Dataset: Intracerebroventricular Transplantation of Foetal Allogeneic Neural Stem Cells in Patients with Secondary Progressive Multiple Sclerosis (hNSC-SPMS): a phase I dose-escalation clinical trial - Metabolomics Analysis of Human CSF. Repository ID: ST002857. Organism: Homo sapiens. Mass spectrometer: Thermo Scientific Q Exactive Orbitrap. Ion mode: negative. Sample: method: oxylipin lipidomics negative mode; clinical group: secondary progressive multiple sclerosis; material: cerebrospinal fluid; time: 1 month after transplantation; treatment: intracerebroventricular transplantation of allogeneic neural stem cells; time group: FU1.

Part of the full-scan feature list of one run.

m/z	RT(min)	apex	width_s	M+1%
182.057	0.93	3.1e4	4	-
162.030	0.93	2.9e4	5	-
194.057	0.93	2.8e4	4	-
168.040	0.93	2.7e4	4	-
174.078	0.93	2.6e4	3	-
132.056	0.94	2.4e5	67	-
124.050	0.94	2.0e5	68	-
145.051	0.94	1.6e5	8	-
175.062	0.94	1.5e5	6	-
162.066	0.94	1.4e5	65	-
111.019	0.94	8.9e4	10	-
174.067	0.94	8.0e4	67	-
128.870	0.94	6.4e4	12	-
127.872	0.94	5.5e4	11	-
190.062	0.94	5.1e4	6	-
195.113	0.94	4.8e4	10	-
142.995	0.94	4.6e4	4	-
203.057	0.94	4.4e4	5	-
198.078	0.94	3.7e4	21	-
183.067	0.94	3.5e4	22	-
177.040	0.94	2.9e4	4	-
325.888	0.94	2.8e4	10	-
204.089	0.94	2.8e4	10	-
218.874	0.94	2.6e4	3	-
181.050	0.94	1.3e5	4	-
292.987	0.94	4.4e4	10	-
154.898	0.94	4.0e4	14	-
232.084	0.94	3.8e4	5	-
213.078	0.94	3.5e4	27	-
177.011	0.94	3.4e4	5	-
184.062	0.94	2.9e4	4	-
228.903	0.94	2.4e4	8	-
175.014	0.95	1.1e5	6	-
162.019	0.95	4.2e4	151	-
130.867	0.95	4.0e4	12	-
196.062	0.95	3.9e4	4	-
170.944	0.95	2.5e4	9	-
242.105	0.95	2.4e4	2	-
112.050	0.96	4.1e4	67	-
170.870	0.96	3.7e4	14	-
131.875	0.96	3.6e4	12	-
260.116	0.96	1.9e4	3	-
127.050	0.96	1.6e5	70	-
363.881	0.96	2.2e4	6	-
261.942	0.97	2.1e5	55	-
189.956	0.97	5.1e4	41	-
423.933	0.97	4.0e4	11	-
190.949	0.97	2.5e4	5	-
189.854	0.97	2.2e4	12	-
208.953	0.98	8.3e4	11	-
225.915	0.98	6.0e4	26	-
144.958	0.98	4.2e4	70	-
188.949	0.98	4.2e4	69	-
233.947	0.98	3.2e4	58	-
186.865	0.98	2.4e4	5	-
327.922	0.98	2.4e4	2	-
189.863	0.98	2.3e4	7	-
171.027	0.98	1.0e5	154	-
104.953	0.98	4.5e4	19	-
290.940	0.98	3.6e4	37	-
104.927	0.99	4.1e4	34	-
173.868	0.99	3.5e4	11	-
125.898	0.99	2.4e4	4	-
205.839	1.00	4.2e4	12	-
136.931	1.00	3.3e4	46	-
306.919	1.00	3.2e4	12	-
184.097	1.00	2.2e4	8	-
186.856	1.00	2.1e4	6	-
291.885	1.00	8.1e4	3	-
180.899	1.00	6.0e4	25	-
213.025	1.00	3.8e4	3	-
301.914	1.00	2.7e4	2	-
172.867	1.00	2.2e4	6	-
167.019	1.01	1.7e5	4	-
102.956	1.01	1.2e5	17	-
161.961	1.01	9.4e4	45	-
245.947	1.01	8.1e4	47	-
136.893	1.01	6.5e4	22	-
238.932	1.01	5.7e4	12	-
293.883	1.01	5.4e4	3	-
207.836	1.01	4.2e4	11	-
150.988	1.01	4.1e4	4	-
411.959	1.01	2.8e4	2	-
148.949	1.01	2.6e4	13	-
182.900	1.01	2.1e4	5	-
248.961	1.02	1.0e5	31	-
139.907	1.02	4.6e4	36	-
213.049	1.02	4.1e4	16	-
379.906	1.02	2.9e4	30	-
137.891	1.02	2.5e4	29	-
170.082	1.02	2.2e4	3	-
312.927	1.02	2.1e4	4	-
166.923	1.03	3.7e4	31	-
177.040	1.03	2.5e4	29	-
319.873	1.03	2.1e4	4	-
251.886	1.03	1.9e4	4	-
258.916	1.03	1.9e4	4	-
280.989	1.03	6.1e4	28	-
136.909	1.03	5.1e4	32	-
316.948	1.03	4.5e4	28	-
225.897	1.03	2.5e4	30	-
661.998	1.03	2.0e4	4	-
357.924	1.04	5.8e4	34	-
335.917	1.04	5.5e4	31	-
287.942	1.04	3.5e4	29	-
307.948	1.04	3.2e4	48	-
585.982	1.04	3.1e4	14	-
587.979	1.04	2.8e4	13	-
156.958	1.05	3.2e4	49	-
200.949	1.05	3.1e4	56	-
182.896	1.05	2.2e4	11	-
183.897	1.05	5.6e4	34	-
191.057	1.05	2.3e4	4	-
256.121	1.05	2.1e4	14	-
174.077	1.05	2.1e4	3	-
238.120	1.06	2.2e4	6	-
158.081	1.07	6.1e4	5	-
118.932	1.07	2.2e4	2	-
329.901	1.08	4.3e4	71	-
254.927	1.08	3.5e4	40	-
396.891	1.08	2.2e4	11	-
361.995	1.09	2.3e4	2	-
139.016	1.09	2.2e4	3	-
141.055	1.09	2.1e4	11	-
196.971	1.09	2.0e4	4	-
175.014	1.09	1.4e5	4	-
206.951	1.09	3.7e4	3	-
209.950	1.09	2.9e4	2	-
237.014	1.09	2.4e4	2	-
116.034	1.09	2.3e4	12	-
175.988	1.09	2.2e4	2	-
219.978	1.09	2.2e4	2	-
286.970	1.09	2.1e4	10	-
259.999	1.09	2.0e4	2	-
169.051	1.09	2.0e4	7	-
185.042	1.10	1.9e5	4	-
229.069	1.10	1.2e5	4	-
247.014	1.10	4.7e4	4	-
177.011	1.10	4.4e4	4	-
257.102	1.10	3.5e4	6	-
383.977	1.10	3.4e4	3	-
243.085	1.10	2.9e4	2	-
200.094	1.10	2.4e4	15	-
176.046	1.10	2.3e4	12	-
216.980	1.11	2.7e4	3	-
310.931	1.11	2.6e4	39	-
125.899	1.11	2.3e4	10	-
242.055	1.11	2.1e4	28	-
137.046	1.11	2.3e4	10	-
251.115	1.11	2.2e4	12	-
258.136	1.11	2.2e4	11	-
170.081	1.11	2.0e4	5	-
237.099	1.12	2.3e4	8	-
158.035	1.12	2.2e4	11	-
217.073	1.12	2.2e4	4	-
131.035	1.13	1.1e5	8	-
260.116	1.13	1.9e4	9	-
267.929	1.13	7.7e4	38	-
188.093	1.13	2.3e4	4	-
160.087	1.14	2.2e4	10	-
227.093	1.15	2.7e4	28	-
242.105	1.15	2.4e4	12	-
274.131	1.15	2.2e4	22	-
191.057	1.15	2.1e4	5	-
252.136	1.15	1.8e4	4	-
172.991	1.15	1.4e5	7	-
131.035	1.15	1.1e5	5	-
186.929	1.15	4.4e4	47	-
339.920	1.15	3.3e4	70	-
228.089	1.15	2.5e4	11	-
131.043	1.15	2.4e4	3	-
174.077	1.15	2.3e4	11	-
263.104	1.16	5.1e4	5	-
187.014	1.16	2.8e4	10	-
297.901	1.16	2.7e4	26	-
204.089	1.17	2.8e4	10	-
169.086	1.17	2.3e4	7	-
173.071	1.17	2.0e4	4	-
199.108	1.17	2.0e4	10	-
244.998	1.17	5.4e4	4	-
171.946	1.18	2.1e4	15	-
156.066	1.19	3.2e4	64	-
150.055	1.19	2.7e4	86	-
163.051	1.19	2.1e4	11	-
263.152	1.19	2.1e4	2	-
254.917	1.19	2.0e4	11	-
164.956	1.21	4.8e4	75	-
241.069	1.21	2.3e4	9	-
164.071	1.21	1.9e4	7	-
227.004	1.21	2.5e4	6	-
225.007	1.22	2.7e5	7	-
187.941	1.22	1.8e4	4	-
229.144	1.23	1.8e4	5	-
197.043	1.23	5.0e4	12	-
226.007	1.23	4.3e4	6	-
118.932	1.23	2.0e4	15	-
447.064	1.23	1.8e4	5	-
246.125	1.24	2.0e4	2	-
131.035	1.25	8.9e4	10	-
172.097	1.25	1.9e4	7	-
151.061	1.25	2.5e4	12	-
285.065	1.25	2.1e4	19	-
151.087	1.26	5.5e4	67	-
213.113	1.26	1.9e4	2	-
260.916	1.27	2.3e4	24	-
180.923	1.27	2.2e4	24	-
165.019	1.27	2.2e4	14	-
286.970	1.27	2.2e4	15	-
327.922	1.27	2.1e4	13	-
152.904	1.27	2.0e4	7	-
316.075	1.27	2.4e4	26	-
179.071	1.27	2.3e4	13	-
387.098	1.27	2.2e4	12	-
125.899	1.27	2.0e4	7	-
178.993	1.27	1.8e4	3	-
155.070	1.28	1.9e4	6	-
391.073	1.28	1.9e4	16	-
572.112	1.28	1.9e4	6	-
186.865	1.28	1.9e4	11	-
196.885	1.29	1.9e4	6	-
108.044	1.29	6.6e4	71	-
213.001	1.29	2.1e4	12	-
181.061	1.29	2.0e4	10	-
163.051	1.29	1.9e4	7	-
335.961	1.29	1.9e4	8	-
365.888	1.30	2.6e4	25	-
198.936	1.30	2.4e4	47	-
394.891	1.30	2.0e4	5	-
196.971	1.30	1.9e4	6	-
180.912	1.31	2.2e4	19	-
297.244	1.31	2.3e4	4	-
131.043	1.31	1.8e4	11	-
131.070	1.32	1.4e5	32	-
136.893	1.32	4.2e4	2	-
397.889	1.32	3.4e4	66	-
154.050	1.32	3.1e4	77	-
199.058	1.32	2.6e4	4	-
596.010	1.32	2.3e4	11	-
229.069	1.33	2.1e4	6	-
182.921	1.33	1.8e4	9	-
199.108	1.33	1.8e4	3	-
205.839	1.33	1.8e4	7	-
231.931	1.33	2.8e4	144	-
587.979	1.33	2.1e4	7	-
241.109	1.33	2.0e4	14	-
193.926	1.34	1.1e5	80	-
156.894	1.34	7.0e4	151	-
187.133	1.34	2.1e4	22	-
206.972	1.35	4.3e4	45	-
246.125	1.35	2.2e4	14	-
114.074	1.35	2.2e4	33	-
169.086	1.35	2.0e4	13	-
584.139	1.35	1.8e4	8	-
202.108	1.35	2.8e4	66	-
257.914	1.35	2.2e4	13	-
447.064	1.35	2.2e4	6	-
197.129	1.35	1.9e4	2	-
128.071	1.36	2.9e4	77	-
150.012	1.36	1.9e4	12	-
178.977	1.37	1.4e5	68	-
152.904	1.37	2.0e4	3	-
164.071	1.37	1.9e4	11	-
221.129	1.37	1.8e4	13	-
207.931	1.38	1.2e5	61	-
210.124	1.38	3.5e4	63	-
303.989	1.38	3.3e4	39	-
110.060	1.38	1.9e4	7	-
102.947	1.38	5.7e4	64	-
136.893	1.38	3.9e4	4	-
197.902	1.38	3.0e4	28	-
190.949	1.38	2.7e4	67	-
204.966	1.38	1.9e4	5	-
176.998	1.39	2.2e4	13	-
259.935	1.39	2.0e4	4	-
134.987	1.39	1.9e4	7	-
249.978	1.40	2.4e4	20	-
267.072	1.40	1.9e4	5	-
235.926	1.41	1.2e5	68	-
310.855	1.41	2.7e4	19	-
281.950	1.41	2.3e4	15	-
309.857	1.41	1.9e4	12	-
146.938	1.42	1.7e5	65	-
190.928	1.42	1.3e5	63	-
235.944	1.42	9.6e4	68	-
152.978	1.42	5.4e4	69	-
248.141	1.42	3.6e4	67	-
150.982	1.42	3.5e4	53	-
328.904	1.42	2.9e4	75	-
213.124	1.42	2.6e4	17	-
238.932	1.42	1.9e4	5	-
271.228	1.42	1.9e4	7	-
174.863	1.42	1.8e4	6	-
209.129	1.43	2.9e4	51	-
175.959	1.43	2.2e4	38	-
323.885	1.43	1.9e4	16	-
396.891	1.43	1.9e4	15	-
213.113	1.43	1.9e4	7	-
253.955	1.44	5.3e4	65	-
239.903	1.44	5.1e4	58	-
161.893	1.44	4.5e4	148	-
237.136	1.44	1.8e4	6	-
181.897	1.44	3.0e4	69	-
240.064	1.45	4.0e4	40	-
146.081	1.45	3.7e4	53	-
164.930	1.45	3.5e4	69	-
225.124	1.45	3.1e4	65	-
211.108	1.45	2.8e4	66	-
391.073	1.45	2.2e4	10	-
297.244	1.45	2.0e4	6	-
189.007	1.46	3.7e4	28	-
182.082	1.46	3.4e4	129	-
263.152	1.46	2.2e4	25	-
256.130	1.46	2.2e4	36	-
140.071	1.47	1.2e5	95	-
132.066	1.47	2.8e4	41	-
146.024	1.47	2.5e4	9	-
239.140	1.47	2.0e4	23	-
447.064	1.47	1.9e4	2	-
257.104	1.47	1.8e4	9	-
291.885	1.48	3.2e4	18	-
152.904	1.48	1.9e4	6	-
284.956	1.48	3.1e4	6	-
264.135	1.48	1.8e4	19	-
328.995	1.50	3.3e4	6	-
173.071	1.50	1.8e4	4	-
312.951	1.50	1.8e5	5	12
411.959	1.50	1.4e5	6	-
311.943	1.50	1.4e5	6	-
167.019	1.50	1.3e5	6	-
329.953	1.50	1.2e5	7	-
357.948	1.50	6.4e4	6	-
302.996	1.50	5.3e4	6	-
479.970	1.50	4.6e4	4	-
222.125	1.50	4.3e4	68	-
301.914	1.50	4.2e4	6	-
283.948	1.50	3.0e4	7	-
266.151	1.50	2.3e4	29	-
150.988	1.50	2.2e4	6	-
275.001	1.50	2.0e4	4	-
447.918	1.50	1.9e4	4	-
357.966	1.50	1.9e4	2	-
213.025	1.51	2.1e5	6	-
146.960	1.51	1.7e5	75	-
192.928	1.51	7.8e4	133	-
315.949	1.51	7.3e4	5	-
301.000	1.51	5.6e4	6	-
183.113	1.51	5.1e4	70	-
136.893	1.51	4.3e4	8	-
355.969	1.51	4.0e4	6	-
403.972	1.51	3.8e4	6	-
184.097	1.51	3.1e4	62	-
302.922	1.51	2.5e4	5	-
347.920	1.51	2.1e4	4	-
214.025	1.51	2.1e4	4	-
250.156	1.51	2.0e4	18	-
107.060	1.51	1.8e4	4	-
231.967	1.51	1.8e4	3	-
255.953	1.52	3.6e4	6	-
172.097	1.52	3.0e4	24	-
285.065	1.52	2.1e4	6	-
234.125	1.52	3.7e4	64	-
170.081	1.52	2.3e4	40	-
412.960	1.52	2.3e4	4	-
169.097	1.53	6.4e4	72	-
207.113	1.53	3.3e4	76	-
139.087	1.53	2.7e4	67	-
196.971	1.53	1.9e4	3	-
168.066	1.54	2.4e4	77	-
155.902	1.54	2.2e4	44	-
175.861	1.54	1.8e4	4	-
297.244	1.55	1.9e4	5	-
201.113	1.55	1.9e4	21	-
199.108	1.56	2.0e4	4	-
240.064	1.57	4.2e4	11	-
193.098	1.57	4.0e4	67	-
323.885	1.57	1.8e4	3	-
241.119	1.57	3.4e4	63	-
205.098	1.57	2.6e4	63	-
287.942	1.57	1.9e4	9	-
551.148	1.58	2.2e4	29	-
196.885	1.58	1.9e4	4	-
229.068	1.58	1.8e4	10	-
136.893	1.59	3.3e4	7	-
223.109	1.59	2.4e4	49	-
123.945	1.59	1.9e4	3	-
447.064	1.59	1.9e4	10	-
231.967	1.59	2.1e4	6	-
309.857	1.59	2.0e4	4	-
257.104	1.59	1.8e4	10	-
155.070	1.59	1.8e4	6	-
149.071	1.60	1.4e5	68	-
208.072	1.60	2.0e4	5	-
261.914	1.61	4.5e4	73	-
127.869	1.61	2.6e4	19	-
281.950	1.61	2.1e4	5	-
159.893	1.62	6.8e4	148	-
209.093	1.62	2.9e4	61	-
152.071	1.62	2.9e4	81	-
122.060	1.62	2.7e4	61	-
260.916	1.62	2.1e4	4	-
